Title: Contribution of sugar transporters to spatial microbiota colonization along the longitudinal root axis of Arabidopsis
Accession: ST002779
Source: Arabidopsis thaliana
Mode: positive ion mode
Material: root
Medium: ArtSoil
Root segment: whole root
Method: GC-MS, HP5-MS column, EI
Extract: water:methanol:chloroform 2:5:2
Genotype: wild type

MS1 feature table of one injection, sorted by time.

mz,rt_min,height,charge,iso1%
327.274,15.51,4.0e3,-,-
135.053,15.51,4.0e3,1,13
216.088,15.51,3.9e3,-,-
60.002,15.51,3.7e3,-,-
125.096,15.51,3.7e3,-,-
126.104,15.51,3.6e3,-,-
149.130,15.51,3.6e3,1,19
103.057,15.51,6.2e3,-,-
174.104,15.51,3.8e3,-,-
162.055,15.51,3.4e3,-,-
169.069,15.52,1.8e4,1,16
204.101,15.52,1.7e4,-,-
243.124,15.52,1.4e4,-,-
271.119,15.52,1.3e4,1,28
191.092,15.52,8.6e3,1,19
189.080,15.52,7.3e3,1,24
332.164,15.52,4.4e3,-,-
244.124,15.52,3.4e3,-,-
117.037,15.57,2.6e4,1,10
282.190,15.57,2.5e4,1,23
333.139,15.57,2.4e4,1,32
319.159,15.57,1.3e4,1,32
238.200,15.57,1.2e4,1,18
131.046,15.57,8.9e3,1,16
169.128,15.57,7.6e3,-,-
98.073,15.57,4.4e3,-,-
433.176,15.57,3.7e3,1,43
359.155,15.57,3.7e3,1,35
292.136,15.58,2.0e4,1,29
305.143,15.58,1.4e4,1,31
205.108,15.58,7.4e3,-,-
277.148,15.58,3.8e3,-,-
234.037,15.60,5.2e3,1,17
146.064,15.62,3.5e3,-,-
366.119,15.67,4.1e3,1,33
144.046,15.67,6.0e3,-,-
232.082,15.67,4.8e3,1,27
366.123,15.67,3.9e3,1,35
117.041,15.67,3.6e3,-,-
143.041,15.67,7.0e3,-,-
156.084,15.75,1.0e4,-,-
221.068,15.75,6.3e3,-,-
155.076,15.75,4.4e3,-,-
354.132,15.76,1.1e4,1,31
333.139,15.80,2.2e4,1,31
292.135,15.80,9.3e3,-,-
117.039,15.80,1.1e4,-,-
69.069,15.81,5.7e3,-,-
83.083,15.81,3.8e3,-,-
122.097,15.82,7.1e3,-,-
136.113,15.82,6.1e3,1,18
67.054,15.82,4.2e3,-,-
172.071,15.82,3.6e3,-,-
100.023,15.82,1.6e4,-,-
261.115,15.82,1.1e4,-,-
117.045,15.82,1.0e4,-,-
132.034,15.82,5.9e3,-,-
133.037,15.82,5.7e3,-,-
188.093,15.82,4.5e3,-,-
130.054,15.82,4.2e3,-,-
174.052,15.82,4.1e3,-,-
200.069,15.82,3.8e3,-,-
116.060,15.82,3.7e3,-,-
115.067,15.82,3.7e3,-,-
61.011,15.82,3.5e3,-,-
359.142,15.82,2.5e4,1,30
374.166,15.82,1.9e4,1,31
173.061,15.82,1.0e4,-,-
101.051,15.82,8.3e3,-,-
171.076,15.82,4.1e3,-,-
131.037,15.83,9.1e3,-,-
99.039,15.83,3.5e3,-,-
71.990,15.83,3.6e3,-,-
174.060,15.86,3.7e3,-,-
185.070,15.86,6.7e3,-,-
78.026,15.86,5.1e3,-,-
187.074,15.86,4.6e3,-,-
260.120,15.87,2.8e4,-,-
130.065,15.87,2.3e4,-,-
73.124,15.87,2.2e4,-,-
202.071,15.87,1.8e4,-,-
257.110,15.87,1.7e4,-,-
131.061,15.87,1.6e4,-,-
158.060,15.87,1.6e4,-,-
186.072,15.87,1.4e4,-,-
102.046,15.87,1.1e4,-,-
132.058,15.87,1.0e4,-,-
89.040,15.87,1.0e4,-,-
232.116,15.87,1.0e4,-,-
213.085,15.87,9.8e3,-,-
84.027,15.87,9.6e3,-,-
170.048,15.87,9.0e3,-,-
171.059,15.87,8.7e3,-,-
128.051,15.87,8.6e3,-,-
142.059,15.87,7.3e3,-,-
115.050,15.87,7.2e3,-,-
188.087,15.87,6.5e3,-,-
101.041,15.87,6.1e3,-,-
116.052,15.87,6.1e3,-,-
216.088,15.87,6.0e3,-,-
215.093,15.87,5.2e3,-,-
127.040,15.87,5.1e3,-,-
114.037,15.87,4.7e3,-,-
156.036,15.87,4.7e3,-,-
203.078,15.87,4.5e3,-,-
172.051,15.87,4.5e3,-,-
160.023,15.87,4.4e3,-,-
241.083,15.87,4.4e3,-,-
145.051,15.87,4.3e3,-,-
63.023,15.87,3.6e3,-,-
321.137,15.87,3.6e3,-,-
144.048,15.87,3.6e3,-,-
230.112,15.87,4.5e3,-,-
383.155,15.88,6.1e3,1,39
438.207,15.88,5.4e3,-,-
290.126,15.90,5.0e3,-,-
437.206,15.92,1.3e4,-,-
220.103,15.92,5.8e3,-,-
308.152,15.92,2.1e4,-,-
146.062,15.92,1.1e4,-,-
309.150,15.92,6.5e3,-,-
100.057,15.92,4.2e3,-,-
382.172,15.92,3.6e3,-,-
118.046,15.92,3.4e3,-,-
361.171,15.93,3.5e4,1,33
363.150,15.93,8.4e3,-,-
243.121,15.93,9.3e3,-,-
323.127,15.94,1.1e4,-,-
338.139,15.94,8.5e3,1,24
229.111,15.94,5.0e3,-,-
324.127,15.94,4.7e3,-,-
466.192,15.96,4.9e3,1,46
347.154,15.96,4.0e3,-,-
376.141,15.96,3.8e3,-,-
262.089,15.97,1.5e4,1,29
261.083,15.97,8.2e3,-,-
277.149,15.97,6.5e3,-,-
248.074,15.97,4.0e3,-,-
322.131,15.97,2.4e4,-,-
351.133,15.97,6.9e3,1,30
233.056,15.97,5.6e3,-,-
334.136,15.97,4.1e3,-,-
307.157,15.97,1.2e4,-,-
207.072,15.97,1.1e4,-,-
119.035,15.97,3.6e3,-,-
319.160,15.98,3.5e4,1,32
129.038,15.98,2.3e4,-,-
157.069,15.98,1.4e4,-,-
306.150,15.98,7.6e3,-,-
291.128,15.98,5.3e3,-,-
103.057,15.98,2.4e4,-,-
206.107,15.98,9.5e3,-,-
205.108,15.98,3.7e4,-,-
129.071,15.98,3.0e4,-,-
149.055,15.98,2.3e4,-,-
189.078,15.98,2.2e4,1,23
117.038,15.98,2.2e4,1,12
219.108,15.98,2.1e4,-,-
331.160,15.98,1.7e4,-,-
305.145,15.98,1.4e4,-,-
133.016,15.98,1.4e4,-,-
133.048,15.98,1.2e4,-,-
249.082,15.98,9.9e3,1,28
229.109,15.98,9.7e3,-,-
143.054,15.98,9.4e3,1,14
332.164,15.98,9.3e3,-,-
221.087,15.98,9.0e3,-,-
364.167,15.98,7.8e3,-,-
163.095,15.98,7.1e3,1,17
345.142,15.98,6.2e3,1,36
333.162,15.98,4.8e3,-,-
192.093,15.98,4.1e3,-,-
155.053,15.98,3.9e3,-,-
287.099,15.98,3.6e3,-,-
317.145,15.98,3.6e3,-,-
191.093,15.99,2.5e4,-,-
231.094,15.99,7.8e3,-,-
203.093,15.99,7.1e3,-,-
245.113,15.99,6.6e3,-,-
220.091,15.99,6.2e3,-,-
159.031,15.99,5.1e3,-,-
69.031,15.99,4.0e3,-,-
159.064,15.99,3.8e3,-,-
245.107,16.09,5.9e3,1,28
190.083,16.11,6.9e3,-,-
151.039,16.11,4.0e3,-,-
103.058,16.11,3.3e4,1,10
131.036,16.11,2.5e4,1,16
205.101,16.11,2.0e4,-,-
129.036,16.11,1.9e4,-,-
321.151,16.11,1.8e4,-,-
293.141,16.11,1.6e4,1,27
189.078,16.11,1.6e4,-,-
419.193,16.11,1.4e4,1,39
157.068,16.11,1.0e4,1,15
206.099,16.11,7.5e3,-,-
417.178,16.11,6.8e3,1,40
215.093,16.11,6.8e3,-,-
161.082,16.11,5.6e3,-,-
345.149,16.11,5.3e3,-,-
203.092,16.11,5.3e3,-,-
304.136,16.11,5.2e3,-,-
322.147,16.11,5.2e3,-,-
271.120,16.11,4.8e3,-,-
309.143,16.11,4.3e3,-,-
69.030,16.11,3.5e3,-,-
151.043,16.11,3.5e3,-,-
392.171,16.11,3.4e3,-,-
331.153,16.11,3.4e3,-,-
507.231,16.12,3.6e4,1,47
291.129,16.12,3.4e4,1,31
393.179,16.12,3.0e4,1,38
343.160,16.12,1.5e4,1,38
243.124,16.12,1.5e4,1,23
441.166,16.12,1.5e4,1,40
143.054,16.12,1.4e4,1,12
456.189,16.12,1.2e4,1,42
612.305,16.12,8.7e3,1,63
177.077,16.12,8.1e3,1,18
317.143,16.12,7.1e3,-,-
134.049,16.12,7.0e3,-,-
230.116,16.12,6.9e3,-,-
130.071,16.12,6.3e3,-,-
150.054,16.12,5.6e3,-,-
81.034,16.12,4.1e3,-,-
231.105,16.12,3.5e3,-,-
382.171,16.12,5.2e3,-,-
358.110,16.14,1.6e4,-,-
536.976,16.14,3.4e3,1,46
503.112,16.14,3.3e4,1,47
207.035,16.14,3.2e4,1,21
415.041,16.14,2.8e4,1,41
400.990,16.14,2.2e4,1,36
232.117,16.14,1.9e4,1,27
267.004,16.14,1.6e4,-,-
326.972,16.14,1.6e4,-,-
295.106,16.14,1.4e4,1,29
460.957,16.14,1.2e4,1,45
577.130,16.14,1.2e4,1,53
534.977,16.14,1.0e4,-,-
324.992,16.14,9.9e3,-,-
399.009,16.14,8.1e3,1,43
339.042,16.14,5.9e3,-,-
489.062,16.14,5.8e3,1,47
535.977,16.14,5.7e3,-,-
359.068,16.14,5.3e3,-,-
475.010,16.14,5.0e3,1,46
327.970,16.14,4.6e3,-,-
518.948,16.14,4.4e3,1,54
279.074,16.14,4.3e3,1,31
248.992,16.14,4.2e3,1,28
268.004,16.14,4.1e3,-,-
532.994,16.14,3.9e3,-,-
536.971,16.14,3.8e3,1,41
265.027,16.14,7.1e3,-,-
328.968,16.14,4.0e3,-,-
217.095,16.17,3.9e3,-,-
252.118,16.20,8.8e3,-,-
373.135,16.22,4.1e3,1,32
327.273,16.23,5.8e3,1,26
117.039,16.24,1.2e4,1,13
327.275,16.24,6.3e3,-,-
131.039,16.24,4.9e3,-,-
187.079,16.24,4.0e3,1,20
217.096,16.24,4.2e3,-,-
77.024,16.28,6.2e3,-,-
221.086,16.28,3.8e3,-,-
191.093,16.29,8.6e3,-,-
131.037,16.29,6.2e3,-,-
189.076,16.29,5.0e3,1,23
217.108,16.29,3.2e4,1,21
169.069,16.29,2.0e4,1,17
243.124,16.29,1.6e4,1,22
271.120,16.29,1.4e4,1,26
129.071,16.29,1.3e4,-,-
129.037,16.29,8.1e3,-,-
331.159,16.29,5.4e3,1,33
229.109,16.29,5.1e3,-,-
133.049,16.29,4.4e3,-,-
133.016,16.29,4.3e3,-,-
231.094,16.29,3.4e3,-,-
103.057,16.29,7.7e3,1,14
78.026,16.29,4.8e3,-,-
205.109,16.31,1.5e4,-,-
157.069,16.31,1.1e4,1,20
89.042,16.31,3.7e3,-,-
327.311,16.32,8.8e3,1,30
290.127,16.36,1.6e4,1,26
305.144,16.36,6.0e3,1,30
133.064,16.36,5.7e3,-,-
292.133,16.36,5.5e3,-,-
392.177,16.36,5.1e3,-,-
316.145,16.37,2.4e4,1,33
217.096,16.37,2.2e4,1,21
202.070,16.37,8.1e3,1,23
301.121,16.37,7.9e3,1,34
230.104,16.37,3.7e3,-,-
364.182,16.38,3.5e3,1,36
204.101,16.42,9.8e3,-,-
221.087,16.43,5.2e3,1,20
361.171,16.44,3.9e3,-,-
204.101,16.48,3.4e3,-,-
129.072,16.51,3.4e3,-,-
319.160,16.52,1.6e4,1,30
217.105,16.52,7.6e3,-,-
205.107,16.52,4.9e3,1,22
157.070,16.52,4.1e3,-,-
217.102,16.56,4.4e3,-,-
369.125,16.56,1.6e4,1,38
149.056,16.56,8.4e3,-,-
295.105,16.57,2.3e4,1,31
281.053,16.57,1.8e4,1,27
207.034,16.57,1.7e4,1,25
355.074,16.57,5.8e3,1,38
341.022,16.57,4.4e3,1,32
316.145,16.57,3.6e3,1,29
221.086,16.65,5.9e3,1,25
217.100,16.70,3.7e3,-,-
93.070,16.73,2.3e4,-,-
80.061,16.73,2.1e4,-,-
94.078,16.73,2.0e4,-,-
409.134,16.73,1.8e4,1,40
135.116,16.73,1.6e4,-,-
178.172,16.73,1.4e4,-,-
135.080,16.73,8.7e3,-,-
78.039,16.73,7.9e3,-,-
122.108,16.73,7.8e3,-,-
163.139,16.73,5.1e3,-,-
65.039,16.73,5.0e3,-,-
108.058,16.73,4.8e3,-,-
116.031,16.73,4.6e3,-,-
66.046,16.73,4.6e3,-,-
92.062,16.73,4.2e3,-,-
72.039,16.73,3.9e3,-,-
179.177,16.73,3.8e3,-,-
120.093,16.73,3.6e3,-,-
262.231,16.74,3.0e4,1,20
82.077,16.74,2.1e4,-,-
121.101,16.74,1.9e4,-,-
145.030,16.74,1.9e4,-,-
109.101,16.74,1.7e4,-,-
68.062,16.74,1.6e4,-,-
107.085,16.74,1.5e4,-,-
96.092,16.74,1.5e4,-,-
150.107,16.74,1.4e4,-,-
69.070,16.74,1.4e4,-,-
77.033,16.74,1.3e4,-,-
149.130,16.74,1.1e4,-,-
108.092,16.74,1.1e4,-,-
83.084,16.74,9.8e3,-,-
110.107,16.74,8.1e3,-,-
131.082,16.74,8.0e3,-,-
123.115,16.74,7.6e3,-,-
61.011,16.74,7.5e3,-,-
97.099,16.74,7.2e3,-,-
220.220,16.74,7.1e3,-,-
136.121,16.74,6.9e3,-,-
136.088,16.74,6.9e3,-,-
381.139,16.74,6.7e3,1,32
97.064,16.74,6.7e3,-,-
145.098,16.74,6.3e3,-,-
133.100,16.74,5.6e3,-,-
143.054,16.74,5.5e3,-,-
164.153,16.74,5.5e3,-,-
83.050,16.74,4.8e3,-,-
121.065,16.74,4.7e3,-,-
110.072,16.74,4.6e3,-,-
124.123,16.74,4.6e3,-,-
164.119,16.74,4.6e3,-,-
352.282,16.74,4.6e3,1,30
355.270,16.74,4.4e3,1,26
123.081,16.74,4.2e3,-,-
137.130,16.74,3.9e3,-,-
109.064,16.74,3.9e3,-,-
111.080,16.74,3.8e3,-,-
171.086,16.74,3.6e3,-,-
217.101,16.76,3.6e3,-,-
98.073,16.76,8.6e3,-,-
199.117,16.76,7.1e3,1,22
264.246,16.76,5.5e3,1,26
357.284,16.76,3.9e3,1,34
222.233,16.76,3.8e3,-,-
339.274,16.77,3.3e4,1,26
96.057,16.77,7.8e3,-,-
84.057,16.77,7.8e3,-,-
145.069,16.77,7.5e3,-,-
185.101,16.77,5.0e3,-,-
262.231,16.78,7.1e3,1,24
337.258,16.79,1.7e4,-,-
77.035,16.79,1.2e4,-,-
314.290,16.79,5.7e3,1,30
150.104,16.79,5.0e3,-,-
178.171,16.79,4.6e3,-,-
135.079,16.79,3.6e3,-,-
91.055,16.79,1.8e4,-,-
80.061,16.79,1.8e4,-,-
107.086,16.79,1.4e4,-,-
94.077,16.79,1.3e4,-,-
108.093,16.79,9.6e3,-,-
78.041,16.79,9.5e3,-,-
